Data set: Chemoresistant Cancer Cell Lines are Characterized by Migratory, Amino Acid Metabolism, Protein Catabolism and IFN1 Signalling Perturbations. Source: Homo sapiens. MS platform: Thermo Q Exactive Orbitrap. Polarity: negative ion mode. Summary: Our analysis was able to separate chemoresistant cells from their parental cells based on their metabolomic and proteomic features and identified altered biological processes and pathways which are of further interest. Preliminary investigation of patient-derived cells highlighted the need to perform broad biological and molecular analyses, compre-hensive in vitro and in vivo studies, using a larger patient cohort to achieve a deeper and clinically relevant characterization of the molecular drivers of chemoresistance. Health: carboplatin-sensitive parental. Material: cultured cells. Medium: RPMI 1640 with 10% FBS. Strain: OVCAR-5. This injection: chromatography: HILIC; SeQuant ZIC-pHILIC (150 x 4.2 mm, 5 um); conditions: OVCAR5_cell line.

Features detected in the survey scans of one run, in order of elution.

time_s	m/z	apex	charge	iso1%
1128	98.9556	5.9e5	-	-
1128	194.9272	3.5e5	-	-
1128	144.9542	2.6e5	-	-
1128	330.7919	2.4e5	-	-
1129	141.9734	1.0e6	-	-
1129	328.7932	7.1e5	-	-
1129	434.7838	4.2e5	-	-
1129	572.6976	3.7e5	-	-
1129	278.7969	3.4e5	-	-
1129	116.9676	3.0e5	-	-
1129	672.6547	2.7e5	-	-
1129	268.9552	2.4e5	-	-
1129	95.0061	2.4e5	-	-
1130	107.9338	1.0e6	-	-
1130	548.6536	3.7e5	-	-
1131	189.8643	5.9e5	-	-
1131	612.6423	5.0e5	-	-
1131	389.6911	2.6e5	-	-
1132	160.9352	3.1e5	-	-
1132	205.8116	2.9e5	-	-
1132	116.9505	2.9e5	-	-
1133	100.9644	2.3e5	-	-
1133	337.8201	4.5e5	-	-
1133	422.7974	2.4e5	-	-
1133	134.8758	2.3e5	-	-
1134	674.6409	6.1e5	-	-
1134	437.7757	3.6e5	-	-
1134	340.8134	3.6e5	-	-
1134	299.8645	3.3e5	-	-
1135	254.8718	2.2e6	-	-
1135	430.7384	1.2e6	-	-
1135	117.9627	4.7e5	-	-
1135	392.7824	3.9e5	-	-
1135	116.9673	3.2e5	-	-
1135	116.9494	2.8e5	-	-
1135	116.9752	2.6e5	-	-
1136	598.7298	1.1e6	1	13
1136	512.6837	8.2e5	-	-
1136	358.7984	7.1e5	-	-
1136	278.8513	2.7e5	-	-
1137	300.8590	1.6e6	-	-
1137	294.8247	1.1e6	-	-
1137	218.9132	6.5e5	-	-
1137	98.9489	4.9e5	-	-
1138	536.7288	2.2e6	1	17
1138	438.7711	1.9e6	-	-
1138	474.7283	1.3e6	-	-
1138	638.6837	6.8e5	-	-
1138	432.7370	6.3e5	-	-
1138	97.9836	6.2e5	-	-
1138	476.7267	5.7e5	-	-
1138	256.8696	5.6e5	-	-
1138	261.9086	3.6e5	-	-
1138	712.5976	3.0e5	-	-
1138	210.8815	2.9e5	-	-
1139	242.8945	7.3e5	-	-
1139	362.8598	5.2e5	-	-
1139	700.6839	3.3e5	-	-
1139	798.6412	3.2e5	-	-
1140	498.7732	1.7e6	-	-
1140	262.9028	1.2e6	-	-
1140	636.6852	1.2e6	-	-
1140	156.9132	1.2e6	-	-
1140	161.9523	1.1e6	-	-
1140	119.0014	6.3e5	-	-
1140	736.6412	6.1e5	1	27
1140	420.7993	5.9e5	-	-
1140	698.6862	5.6e5	-	-
1140	240.8566	5.3e5	-	-
1140	162.9534	5.3e5	-	-
1140	676.6394	3.9e5	-	-
1140	487.7498	3.1e5	-	-
1140	458.7545	2.8e5	-	-
1140	800.6403	2.7e5	-	-
1140	402.8142	2.3e5	-	-
1141	836.5975	2.7e5	-	-
1142	376.7705	1.5e6	-	-
1142	118.9636	3.8e5	-	-
1142	774.6003	2.6e5	-	-
1142	714.5950	2.3e5	-	-
1143	360.8613	1.9e6	1	7
1143	500.7716	6.8e5	-	-
1143	172.9255	6.6e5	-	-
1143	574.6849	6.3e5	-	-
1143	226.1640	4.5e5	-	-
1143	738.6402	3.4e5	-	-
1143	414.7650	2.7e5	-	-
1143	354.8272	2.3e5	-	-
1143	576.6838	3.6e5	-	-
1143	116.9677	2.8e5	-	-
1144	514.6822	4.5e5	-	-
1145	198.8647	3.6e5	-	-
1145	179.9292	3.1e5	-	-
1145	486.7514	2.7e5	-	-
1146	177.9311	1.7e6	-	-
1148	372.7927	2.5e5	-	-
1148	160.9599	2.4e5	-	-
1149	460.8169	3.5e5	-	-
1150	637.6868	2.6e5	-	-
1151	440.7699	3.6e5	-	-
1152	205.8117	2.7e5	-	-
1152	322.8413	2.5e5	-	-
1153	272.8382	4.8e5	-	-
1154	276.7986	6.6e5	-	-
1154	134.9251	3.8e5	-	-
1156	205.8648	2.6e5	-	-
1156	116.9510	2.4e5	-	-
1159	677.4953	4.9e5	-	-
1163	134.8755	2.3e5	-	-
1164	205.8164	2.4e5	-	-
1166	172.9168	4.7e5	-	-
1167	371.2179	7.8e5	-	-
1167	205.8683	2.4e5	-	-
1167	205.8117	2.4e5	-	-
1174	130.0871	1.5e6	-	-
1178	204.9129	7.8e5	-	-
1179	94.9804	1.8e6	-	-
1179	579.0256	8.6e5	1	20
1186	482.9598	3.4e5	-	-
1191	248.0229	4.5e5	-	-
1191	309.9365	2.4e5	-	-
1192	94.9804	1.8e6	-	-
1192	95.9855	1.4e6	-	-
1202	96.9694	1.5e6	-	-
1210	218.7928	2.6e5	-	-
1212	302.0512	8.9e5	1	14
1212	358.0180	4.2e5	-	-
1212	342.0441	2.8e5	-	-
1213	159.5273	7.0e5	-	-
1215	332.6594	8.3e5	-	-
1215	238.7561	5.7e5	-	-
1216	96.9694	1.6e6	-	-
1218	94.9804	2.0e6	-	-
1218	204.9129	3.1e5	-	-
1220	96.9694	1.6e6	-	-
1220	100.9854	1.1e6	-	-
1223	212.7999	1.0e6	-	-
1223	216.7951	9.1e5	-	-
1223	330.6619	7.3e5	-	-
1223	334.6570	5.4e5	-	-
1223	328.6643	3.1e5	-	-
1226	96.9694	1.6e6	-	-
1227	214.7976	1.6e6	-	-
1227	137.9537	3.0e5	-	-
1230	98.9336	3.3e5	-	-
1233	96.9694	1.6e6	-	-
1236	100.9854	1.1e6	-	-
1242	96.9694	1.6e6	-	-
1243	94.9804	1.7e6	-	-
1246	90.9711	4.5e5	-	-
1255	90.9711	4.2e5	-	-
1256	96.9354	5.7e5	-	-
1259	156.9429	2.7e5	-	-
1260	100.9854	9.5e5	-	-
1266	96.9694	2.0e6	-	-
1267	94.9804	1.7e6	-	-
1269	514.3267	4.9e5	1	30
1270	230.9783	2.4e5	-	-
1271	228.9806	3.7e5	-	-
1272	487.3046	2.3e5	1	23
1273	285.1538	2.4e5	-	-
1276	96.9694	2.3e6	-	-
1277	100.9854	9.5e5	-	-
1281	90.9711	4.6e5	-	-
1287	683.2661	4.6e5	1	33
1289	100.9854	9.8e5	-	-
1291	96.9694	2.4e6	-	-
1291	100.9854	8.9e5	-	-
1305	105.9356	7.7e5	-	-
1311	94.9804	1.6e6	-	-
1315	145.0979	1.1e6	-	-
1316	90.9711	4.4e5	-	-
1326	90.9711	4.1e5	-	-
1329	105.9356	7.2e5	-	-
1338	216.9279	2.7e5	-	-
1342	105.9356	7.8e5	-	-
1346	194.9460	3.2e5	-	-
1356	90.9711	3.9e5	-	-
1360	94.9928	3.0e5	-	-
1366	90.9711	4.4e5	-	-
1370	105.9357	6.8e5	-	-
1373	90.9711	4.2e5	-	-
1376	105.9356	6.5e5	-	-
1377	90.9711	3.9e5	-	-
1378	96.9694	2.6e6	-	-
1378	105.9356	7.3e5	-	-
1382	90.9711	4.1e5	-	-
1384	96.9694	2.6e6	-	-
1386	172.9577	2.7e5	-	-
1388	96.9693	2.4e6	-	-
1389	94.9928	3.9e5	-	-
1391	445.1922	2.5e5	-	-
1391	90.0275	2.3e5	-	-
1393	369.1975	5.7e5	1	16
1393	521.3263	3.3e5	-	-
1393	229.0615	2.9e5	-	-
1393	156.0776	2.4e5	-	-
1394	347.2154	1.2e6	1	15
1394	271.0809	7.7e5	-	-
1394	195.0860	7.7e5	1	7
